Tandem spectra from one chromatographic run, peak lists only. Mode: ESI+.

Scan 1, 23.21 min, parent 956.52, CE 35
mz,Height
378.41,26
379.46,7
396.44,26
414.46,72
415.50,21
576.60,6
722.51,32
723.48,13
764.48,25
765.57,12
850.54,7
892.59,20
893.66,11
910.53,100
911.55,48
912.56,15
936.53,17
937.63,6

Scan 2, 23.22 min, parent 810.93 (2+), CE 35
mz,Height
665.82,10
666.59,10
680.08,56
681.14,11
722.64,16
727.63,5
736.64,100
737.45,13
788.06,16
793.70,5
1065.51,10
1066.57,4
1164.51,20
1165.60,11
1221.59,8
1222.64,8

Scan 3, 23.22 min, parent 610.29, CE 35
mz,Height
195.08,16
236.31,11
365.23,13
366.33,5
368.38,11
396.57,9
397.29,100
398.30,22
436.18,10
448.30,99
449.33,23
577.36,24
578.36,7

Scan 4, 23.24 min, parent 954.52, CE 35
mz,Height
378.39,27
396.44,28
397.43,6
414.38,68
415.46,14
576.50,10
722.53,38
723.53,13
750.40,9
764.47,22
765.45,8
850.50,7
892.59,23
893.59,11
910.55,100
911.56,45
936.46,18
937.68,8

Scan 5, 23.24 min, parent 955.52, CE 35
mz,Height
378.47,21
379.40,7
396.45,27
414.44,71
415.55,17
576.43,7
722.56,34
723.46,12
750.56,9
764.48,24
765.49,12
850.48,8
892.54,18
893.58,14
910.52,100
911.57,47
912.60,10
936.47,16

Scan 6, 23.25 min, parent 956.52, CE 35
mz,Height
378.39,20
396.44,25
397.48,8
414.44,70
415.57,17
576.44,7
722.48,33
723.57,13
764.53,22
765.55,11
850.53,9
892.61,20
893.51,8
910.57,100
911.57,50
912.57,15
936.53,15
937.58,7

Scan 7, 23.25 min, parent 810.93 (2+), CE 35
mz,Height
666.12,35
679.87,57
680.57,57
722.39,15
723.12,19
727.76,12
736.30,86
737.04,100
738.10,8
788.24,30
793.30,13
994.60,8
1065.50,14
1066.50,8
1164.58,30
1165.58,16
1221.66,13
1222.63,10

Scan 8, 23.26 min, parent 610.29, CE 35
mz,Height
195.14,17
236.18,9
365.32,12
366.27,5
368.28,13
396.63,14
397.30,98
398.28,28
399.41,4
436.32,12
448.24,100
449.30,27
450.41,5
577.31,24
578.34,8
591.22,4
592.32,4

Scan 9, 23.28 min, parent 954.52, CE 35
mz,Height
378.44,15
396.44,28
414.46,59
415.56,14
576.59,7
722.45,31
723.55,8
750.53,10
764.52,21
765.48,7
850.57,11
851.65,7
892.59,27
893.52,13
910.57,100
911.62,40
936.56,12
937.53,6

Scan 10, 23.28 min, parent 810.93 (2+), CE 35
mz,Height
665.90,13
666.64,11
679.80,34
680.43,30
681.13,11
722.66,18
736.65,100
737.61,25
788.12,21
793.18,10
794.15,4
994.56,6
1065.49,10
1066.47,6
1164.63,19
1165.61,12
1221.66,10
1222.61,6

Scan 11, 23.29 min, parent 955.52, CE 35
mz,Height
378.42,32
379.56,9
396.43,22
414.42,73
415.45,21
576.47,9
722.44,36
723.46,19
750.59,10
764.52,25
765.51,10
892.57,17
893.53,14
910.52,100
911.52,60
912.64,14
936.48,16
937.45,10

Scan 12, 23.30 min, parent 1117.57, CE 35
mz,Height
360.83,4
379.28,9
397.34,29
415.31,100
525.52,4
541.14,5
577.27,31
578.15,5
629.41,5
723.26,8
807.64,5
809.32,9
810.80,8
955.23,7
1081.81,4

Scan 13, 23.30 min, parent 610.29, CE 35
mz,Height
195.21,14
236.12,7
365.24,14
368.23,14
397.24,100
398.36,24
436.35,13
448.23,96
449.29,24
577.34,25
578.44,10
591.63,4
592.60,5

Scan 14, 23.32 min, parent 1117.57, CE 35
mz,Height
361.12,5
379.01,6
397.31,20
415.29,100
416.32,4
540.98,4
577.38,33
647.30,5
723.21,6
807.37,7
809.29,11
937.32,4
955.32,12
1081.44,4

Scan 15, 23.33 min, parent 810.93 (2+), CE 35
mz,Height
665.77,9
666.61,12
680.12,48
681.08,10
722.61,10
727.68,6
736.61,100
737.54,14
788.14,17
789.02,4
793.53,7
1065.58,6
1066.63,5
1164.59,17
1165.59,12
1166.73,6
1221.64,10
1222.73,7

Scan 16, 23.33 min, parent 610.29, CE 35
mz,Height
195.06,17
236.25,8
365.27,14
366.27,5
368.22,11
397.21,100
398.28,25
436.22,13
448.22,96
449.26,26
577.30,23
578.28,9

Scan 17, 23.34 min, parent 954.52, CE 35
mz,Height
378.44,30
379.44,6
396.38,24
414.37,54
415.44,15
722.43,40
723.46,14
750.52,9
764.53,21
765.53,5
850.54,9
868.89,5
892.56,22
893.52,12
910.62,100
911.68,44
936.50,24
937.62,10

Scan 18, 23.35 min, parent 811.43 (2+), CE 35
mz,Height
665.82,10
666.64,10
680.06,53
681.08,12
722.60,15
736.64,100
737.59,16
788.20,18
793.72,9
1065.48,8
1164.51,18
1165.56,11
1221.57,7
1222.59,5

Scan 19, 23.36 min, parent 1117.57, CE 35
mz,Height
378.98,7
397.38,17
415.32,100
577.32,29
723.23,8
807.43,4
809.10,10
955.11,9

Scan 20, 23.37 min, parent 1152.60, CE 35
mz,Height
415.41,10
577.33,6
955.12,4
1117.25,100

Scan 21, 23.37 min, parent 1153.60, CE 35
mz,Height
415.37,4
577.24,5
1117.29,100
1118.32,20

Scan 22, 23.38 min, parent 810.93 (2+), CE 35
mz,Height
666.11,27
667.04,8
680.12,100
681.09,18
722.72,22
727.78,10
736.41,100
737.14,80
738.02,7
788.20,30
789.15,8
793.18,11
794.20,9
994.51,10
1065.53,13
1164.58,30
1165.63,17
1221.56,14

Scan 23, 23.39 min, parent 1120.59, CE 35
mz,Height
361.09,8
379.11,11
380.39,8
397.37,20
398.38,23
415.37,100
416.36,95
417.33,19
577.53,24
578.37,32
579.33,7
724.38,12
808.54,10
809.41,9
810.22,11
938.13,7
954.93,10
956.11,12

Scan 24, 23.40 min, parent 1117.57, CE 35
mz,Height
361.14,6
379.46,6
397.41,24
415.35,100
541.05,5
543.45,4
577.41,38
647.27,6
723.17,7
739.31,6
807.39,8
809.35,13
954.12,5
955.10,9

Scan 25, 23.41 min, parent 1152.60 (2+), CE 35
mz,Height
415.44,6
577.32,9
1116.72,6
1117.40,100

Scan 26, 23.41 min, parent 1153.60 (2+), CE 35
mz,Height
415.35,6
577.43,6
1117.30,100
1118.45,18

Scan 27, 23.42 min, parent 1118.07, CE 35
mz,Height
361.27,4
379.09,7
397.20,17
415.30,100
416.33,12
577.33,31
578.36,6
629.42,5
647.37,4
723.17,5
809.27,9
955.05,12

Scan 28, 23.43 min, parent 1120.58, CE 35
mz,Height
361.13,9
379.06,13
397.34,17
398.46,18
415.37,100
416.34,90
417.28,14
525.39,7
576.62,6
577.46,22
578.40,36
665.45,7
723.30,7
724.32,13
810.11,15
956.13,11
956.93,6
1101.60,7

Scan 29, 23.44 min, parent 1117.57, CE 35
mz,Height
361.04,5
379.02,8
397.32,22
415.30,100
541.09,5
577.28,29
723.32,4
807.42,5
809.13,10
955.10,8
1081.43,5

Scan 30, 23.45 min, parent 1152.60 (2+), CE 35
mz,Height
415.30,8
577.32,8
1117.24,100

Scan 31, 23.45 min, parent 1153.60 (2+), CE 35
mz,Height
415.32,5
577.36,6
1117.33,100
1118.33,19

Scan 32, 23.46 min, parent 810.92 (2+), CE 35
mz,Height
665.91,17
666.71,13
680.10,93
681.02,21
722.66,20
727.72,9
736.41,100
737.08,89
738.11,10
788.21,24
793.25,13
994.58,9
1065.55,14
1066.52,8
1164.53,30
1165.69,17
1221.69,13
1222.70,10

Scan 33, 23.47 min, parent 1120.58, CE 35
mz,Height
361.12,13
379.20,17
397.29,19
398.28,29
415.33,96
416.34,100
417.41,22
577.24,25
578.25,46
579.32,11
665.35,12
666.31,13
724.24,11
808.18,14
810.38,17
956.18,26
1101.39,13
1102.38,11

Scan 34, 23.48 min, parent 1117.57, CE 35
mz,Height
361.03,7
379.00,9
397.28,14
415.37,100
577.34,26
723.32,9
807.33,4
809.22,10
955.03,6

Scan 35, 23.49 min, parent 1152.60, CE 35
mz,Height
415.45,13
577.34,6
1117.34,100

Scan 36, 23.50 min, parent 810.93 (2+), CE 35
mz,Height
308.34,5
666.18,14
667.16,4
680.13,64
681.16,13
722.67,15
727.76,5
736.66,100
737.46,16
738.09,6
788.18,17
792.83,5
793.69,10
1065.51,9
1164.58,18
1165.61,13
1221.60,8
1222.66,5

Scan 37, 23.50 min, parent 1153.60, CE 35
mz,Height
415.41,4
577.33,7
1117.27,100
1118.37,31

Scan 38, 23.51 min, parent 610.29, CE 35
mz,Height
195.01,14
236.20,8
365.20,13
366.31,5
368.31,8
396.28,4
397.28,100
398.24,22
436.16,12
448.29,99
449.28,19
577.22,22
578.30,8

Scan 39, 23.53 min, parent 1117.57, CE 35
mz,Height
361.10,8
378.86,6
397.35,27
415.34,100
577.27,26
723.31,5
809.15,6
954.80,5
955.44,6

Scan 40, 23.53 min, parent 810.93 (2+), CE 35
mz,Height
666.05,26
680.11,74
681.05,21
722.61,27
727.69,11
736.41,77
737.08,100
738.09,6
788.18,24
789.05,10
793.64,14
994.57,7
1065.64,16
1066.67,6
1164.59,30
1165.68,21
1221.61,14
1222.63,8

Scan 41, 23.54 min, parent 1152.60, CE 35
mz,Height
415.38,6
577.17,10
955.35,5
1117.29,100

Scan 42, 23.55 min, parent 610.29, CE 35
mz,Height
195.20,16
236.18,8
365.24,14
366.24,5
368.29,10
396.62,10
397.28,94
398.29,23
436.23,12
448.26,100
449.28,21
450.41,4
577.28,21
578.38,8

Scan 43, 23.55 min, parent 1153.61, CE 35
mz,Height
415.28,6
577.39,8
1117.30,100
1118.47,30

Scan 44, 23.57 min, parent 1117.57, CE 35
mz,Height
361.26,7
379.27,4
397.43,30
415.41,100
416.48,9
540.69,8
577.28,33
647.37,5
793.31,5
807.49,5
809.35,11
954.48,6
955.26,12

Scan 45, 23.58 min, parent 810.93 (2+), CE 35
mz,Height
666.18,27
680.08,100
680.91,16
681.68,6
722.71,24
727.78,9
736.36,89
737.08,85
788.15,27
793.46,9
794.32,7
994.57,7
1065.55,11
1066.59,6
1164.53,26
1165.63,20
1221.61,12
1222.63,10

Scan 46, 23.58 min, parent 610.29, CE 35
mz,Height
195.17,18
236.24,7
365.14,16
366.38,5
368.35,10
397.25,100
398.31,25
436.15,13
448.24,92
449.28,21
450.35,5
577.33,21
578.32,9

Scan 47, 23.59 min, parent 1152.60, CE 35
mz,Height
415.29,9
1117.33,100

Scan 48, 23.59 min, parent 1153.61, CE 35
mz,Height
415.46,5
577.27,5
1117.23,100
1118.40,33

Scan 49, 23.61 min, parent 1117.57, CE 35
mz,Height
361.43,8
379.41,8
397.26,20
415.46,100
507.37,6
541.10,4
561.40,4
577.26,28
647.23,4
665.23,4
739.25,4
809.36,6
955.06,12
979.42,5
1081.27,6

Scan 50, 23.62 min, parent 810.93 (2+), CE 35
mz,Height
666.14,14
667.10,5
680.08,52
681.05,12
722.39,8
723.08,10
727.75,5
736.64,100
737.57,18
788.03,13
792.73,6
793.50,6
1065.55,7
1066.52,5
1164.58,18
1165.57,11
1166.66,6
1221.63,8

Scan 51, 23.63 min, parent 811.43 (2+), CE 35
mz,Height
665.86,9
666.71,11
680.08,57
680.97,10
722.58,15
727.68,5
736.62,100
737.55,19
788.16,20
789.18,5
792.85,5
793.75,10
1065.61,7
1066.62,5
1164.58,19
1165.57,12
1221.56,8

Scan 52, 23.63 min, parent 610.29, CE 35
mz,Height
195.17,14
236.24,7
365.22,13
366.27,5
368.29,10
396.41,6
397.28,99
398.31,22
399.33,5
436.23,13
437.25,4
448.26,100
449.29,19
577.31,24
578.34,7

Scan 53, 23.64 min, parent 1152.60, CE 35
mz,Height
415.20,8
577.17,12
1117.37,100

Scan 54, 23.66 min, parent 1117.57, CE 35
mz,Height
361.22,7
397.19,18
415.27,100
416.51,5
543.43,7
577.30,29
629.37,7
665.35,6
723.12,12
807.55,6
809.46,15
810.62,5
880.33,4
937.38,5
955.10,8
1010.67,6
1063.62,7

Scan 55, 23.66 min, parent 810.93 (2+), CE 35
mz,Height
665.92,14
666.73,10
679.83,35
680.69,39
722.69,20
727.73,8
736.65,100
737.71,25
788.19,18
793.63,8
994.39,5
1065.45,8
1066.59,5
1164.60,18
1165.57,12
1166.70,6
1221.60,9
1222.59,6

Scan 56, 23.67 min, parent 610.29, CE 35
mz,Height
195.12,14
236.25,7
365.22,12
368.26,9
396.36,6
397.31,92
398.28,22
436.15,13
448.28,100
449.27,21
577.31,22
578.33,9

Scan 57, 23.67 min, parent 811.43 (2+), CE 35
mz,Height
665.85,16
666.46,9
680.12,83
681.15,17
722.69,21
723.60,10
736.38,100
737.11,96
738.18,13
788.12,27
792.87,9
793.68,10
994.55,8
1065.57,12
1164.57,31
1165.56,14
1221.63,14
1222.66,9

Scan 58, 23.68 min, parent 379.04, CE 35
mz,Height
310.03,100
311.07,13
311.98,29

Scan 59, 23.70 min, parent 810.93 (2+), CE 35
mz,Height
665.82,10
666.55,12
680.06,62
681.03,15
722.67,17
727.74,7
736.67,100
737.62,24
787.90,9
788.66,12
792.77,5
793.67,11
1065.51,10
1066.55,5
1164.55,19
1165.60,13
1221.65,11
1222.64,6

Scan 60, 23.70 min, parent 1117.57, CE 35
mz,Height
361.30,8
397.43,14
415.37,100
541.01,8
577.50,9
610.28,4
629.36,7
748.50,5
807.65,5
809.24,6
919.29,5
955.30,7
1098.06,8

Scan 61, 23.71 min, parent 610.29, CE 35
mz,Height
195.07,18
236.22,10
365.26,16
366.24,6
368.19,11
396.27,4
397.30,100
398.29,24
436.23,12
448.28,98
449.29,20
577.32,25
578.33,9

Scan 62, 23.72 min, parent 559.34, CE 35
mz,Height
255.27,11
340.11,10
357.08,11
368.34,20
407.40,9
435.40,17
452.43,10
453.32,29
462.63,39
472.13,31
506.18,9
523.28,26
524.33,23
537.22,9
541.37,100
542.41,56
543.42,28
547.42,15

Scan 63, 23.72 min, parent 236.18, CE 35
mz,Height
86.03,100
87.01,6

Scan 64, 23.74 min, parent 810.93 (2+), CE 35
mz,Height
666.16,28
680.13,99
681.15,20
722.43,16
723.16,14
727.77,10
736.35,100
737.11,88
788.16,26
789.08,9
792.88,12
793.86,11
994.57,9
1065.57,15
1066.59,9
1164.57,29
1165.55,21
1221.67,17

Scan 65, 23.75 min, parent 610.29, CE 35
mz,Height
195.20,15
236.23,7
365.25,15
366.35,5
368.39,7
396.62,10
397.28,91
398.28,23
399.18,5
436.22,9
448.27,100
449.27,18
450.34,4
577.35,23
578.34,8
592.36,4

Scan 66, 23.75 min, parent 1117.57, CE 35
mz,Height
397.34,20
413.28,13
415.33,100
416.08,9
541.06,10
559.01,6
577.45,31
582.39,6
744.67,6
808.82,16
821.69,6
939.84,13
1046.77,12
1063.64,6
1081.10,16
1084.80,8
1091.24,6
1092.34,15

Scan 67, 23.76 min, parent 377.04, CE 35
mz,Height
308.05,100
309.15,17
310.06,82

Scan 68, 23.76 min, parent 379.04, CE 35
mz,Height
310.03,100
311.03,12
312.08,28

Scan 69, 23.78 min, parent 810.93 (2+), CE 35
mz,Height
666.18,29
680.13,100
680.97,19
722.72,28
727.99,13
736.36,94
737.00,80
737.63,25
788.14,29
788.98,9
793.26,14
994.46,9
1065.53,13
1066.56,9
1164.61,34
1165.60,21
1221.62,17
1222.58,9

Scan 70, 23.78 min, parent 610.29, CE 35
mz,Height
195.17,14
236.16,8
365.22,13
368.34,9
396.51,9
397.24,100
398.35,23
436.19,12
448.23,96
449.27,23
577.35,24
578.33,8

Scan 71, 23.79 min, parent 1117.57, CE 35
mz,Height
397.31,27
415.33,100
509.41,9
577.14,34
579.24,13
723.19,9
827.78,9
864.02,10
916.84,10
955.22,15
1002.20,14
1019.33,9
1045.31,9
1069.49,8
1089.18,10
1097.83,15
1099.76,10
1100.88,8

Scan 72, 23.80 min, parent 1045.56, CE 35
mz,Height
393.36,6
411.37,11
429.22,48
430.56,8
591.41,16
635.40,6
665.27,5
725.14,5
737.50,5
785.42,6
834.92,13
865.57,6
883.38,100
884.49,9
940.07,5
964.45,6
1003.56,6
1008.92,9

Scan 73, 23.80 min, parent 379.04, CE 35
mz,Height
310.03,100
311.14,16
312.01,24

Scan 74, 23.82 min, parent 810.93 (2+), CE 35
mz,Height
666.11,21
679.83,36
680.56,38
722.39,8
723.22,13
727.86,8
736.65,100
737.58,20
788.17,17
792.70,5
793.81,6
994.50,5
1065.53,10
1066.50,5
1164.52,17
1165.57,17
1221.63,12
1222.66,7

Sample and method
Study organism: Solanum melongena
MS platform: LTQ-FT (Thermo Fisher Scientific)
Run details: tissue: fruit; cultivar: Senryounigou; organism: Solanum melongena
Title: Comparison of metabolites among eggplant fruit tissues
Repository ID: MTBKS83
